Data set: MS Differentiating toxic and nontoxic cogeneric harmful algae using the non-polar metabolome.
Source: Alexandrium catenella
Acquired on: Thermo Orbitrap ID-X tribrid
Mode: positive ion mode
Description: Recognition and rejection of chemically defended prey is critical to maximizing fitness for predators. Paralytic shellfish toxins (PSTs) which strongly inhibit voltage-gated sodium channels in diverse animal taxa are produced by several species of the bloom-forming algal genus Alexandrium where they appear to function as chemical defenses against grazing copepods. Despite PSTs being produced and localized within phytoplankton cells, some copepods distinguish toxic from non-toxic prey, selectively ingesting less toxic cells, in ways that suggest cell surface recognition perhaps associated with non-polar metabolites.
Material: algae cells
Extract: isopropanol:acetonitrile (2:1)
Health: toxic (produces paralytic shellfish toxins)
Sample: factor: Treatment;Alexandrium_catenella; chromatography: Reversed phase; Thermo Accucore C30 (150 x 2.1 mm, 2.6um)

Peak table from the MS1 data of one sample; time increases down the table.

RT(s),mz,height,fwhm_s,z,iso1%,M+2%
502,1939.582,5.3e5,2,1,168,-
502,391.284,3.9e6,9,1,27,-
502,1002.848,2.3e6,3,1,83,31
502,1906.587,1.3e6,3,1,77,38
502,371.316,1.2e6,6,-,-,-
502,1897.514,7.3e5,3,1,92,70
502,1884.524,6.1e5,2,1,104,73
502,1931.600,5.7e5,3,1,144,94
502,1016.864,5.2e5,2,-,-,-
503,953.757,3.6e6,7,1,69,25
503,492.405,2.3e6,4,1,42,-
503,1060.918,2.2e6,4,-,-,-
503,1114.901,1.0e6,7,-,-,-
503,458.420,7.0e5,4,-,-,-
503,995.746,5.4e5,2,-,-,-
503,1082.911,5.3e5,3,1,76,-
503,886.786,9.7e5,4,1,60,-
503,972.802,5.7e5,4,-,-,-
503,1003.772,5.7e5,2,-,-,-
503,448.327,4.8e5,4,-,-,-
503,1243.967,4.6e5,4,-,-,-
504,929.757,4.8e6,3,1,61,19
504,1026.848,1.6e6,4,1,66,-
504,1034.911,9.8e5,2,1,99,29
504,279.159,6.9e5,6,-,-,-
504,973.805,6.0e5,4,-,-,-
504,1858.584,4.7e5,2,-,-,-
504,1009.899,3.5e6,3,1,38,8
504,860.770,2.6e6,4,1,63,-
504,903.741,1.2e6,4,1,68,-
504,1126.880,1.0e6,4,1,63,-
504,1805.550,1.0e6,4,1,142,-
504,1832.571,8.5e5,3,1,128,40
505,968.864,3.0e6,3,1,66,31
505,1020.896,1.3e6,3,1,89,26
505,983.883,1.1e6,3,1,41,-
505,1779.537,1.0e6,3,1,115,-
505,1760.492,8.4e5,2,1,129,93
505,1753.522,8.4e5,3,-,-,-
505,936.802,7.9e5,4,-,-,-
505,1052.856,5.6e5,6,-,-,-
506,1755.537,4.0e6,3,1,116,76
506,1729.522,2.8e6,3,1,144,69
506,1735.481,6.5e5,2,1,58,-
506,921.713,5.8e5,2,-,-,-
506,1684.462,3.6e6,4,1,107,89
506,904.833,3.5e6,4,1,58,-
506,1703.506,2.6e6,3,1,118,-
506,1677.491,1.9e6,3,1,104,-
506,890.817,1.7e6,4,-,-,-
506,1142.927,6.0e5,6,-,-,-
506,869.699,5.4e5,2,-,-,-
507,889.797,1.6e6,4,1,46,-
507,1754.526,8.5e5,3,-,-,-
507,831.739,7.3e5,3,-,-,-
507,603.535,2.5e6,5,1,41,-
507,877.787,1.1e6,4,-,-,-
507,1809.538,7.9e5,4,1,104,-
507,1807.559,5.7e5,4,-,-,-
508,173.449,2.8e6,5,-,-,-
508,862.784,8.6e5,7,-,-,-
508,855.845,6.5e5,3,-,-,-
508,878.817,1.7e6,4,-,-,-
508,819.728,5.5e5,4,-,-,-
509,854.759,1.8e6,6,1,61,-
509,831.744,7.6e5,3,-,-,-
509,841.782,5.6e5,4,-,-,-
509,577.519,3.7e6,6,1,43,-
509,173.448,2.7e6,7,-,-,-
509,1024.833,2.4e6,6,1,67,-
509,1942.522,2.1e6,6,1,153,-
509,1213.031,7.0e5,6,-,-,-
510,829.505,6.9e5,4,-,-,-
510,1576.448,1.0e6,4,-,-,-
510,1115.904,9.8e5,5,-,-,-
510,1850.496,8.6e5,7,-,-,-
510,816.086,6.2e5,3,-,-,-
511,878.817,2.3e6,4,-,-,-
511,879.821,2.1e6,8,-,-,-
511,863.781,1.7e6,7,1,52,-
511,864.801,1.6e6,6,1,48,-
511,1280.958,1.3e6,4,1,93,-
511,1114.901,6.0e5,6,-,-,-
512,851.789,3.1e6,3,1,42,-
512,1140.916,3.0e6,3,1,63,-
512,880.833,2.8e6,4,1,52,-
512,908.807,2.5e6,5,1,67,-
512,1606.414,1.1e6,4,1,104,-
512,801.694,1.1e6,5,-,-,-
512,866.817,4.8e6,6,1,69,20
512,1731.536,3.7e6,4,1,124,77
512,970.879,1.4e6,3,-,-,-
512,882.791,1.3e6,6,1,77,-
512,1001.836,1.0e6,5,1,72,-
512,1758.554,1.0e6,3,-,-,-
512,998.817,6.3e5,4,-,-,-
513,930.848,1.5e6,4,1,75,-
513,927.813,1.2e6,5,-,-,-
513,1730.525,1.2e6,4,-,-,-
513,575.503,9.0e5,4,-,-,-
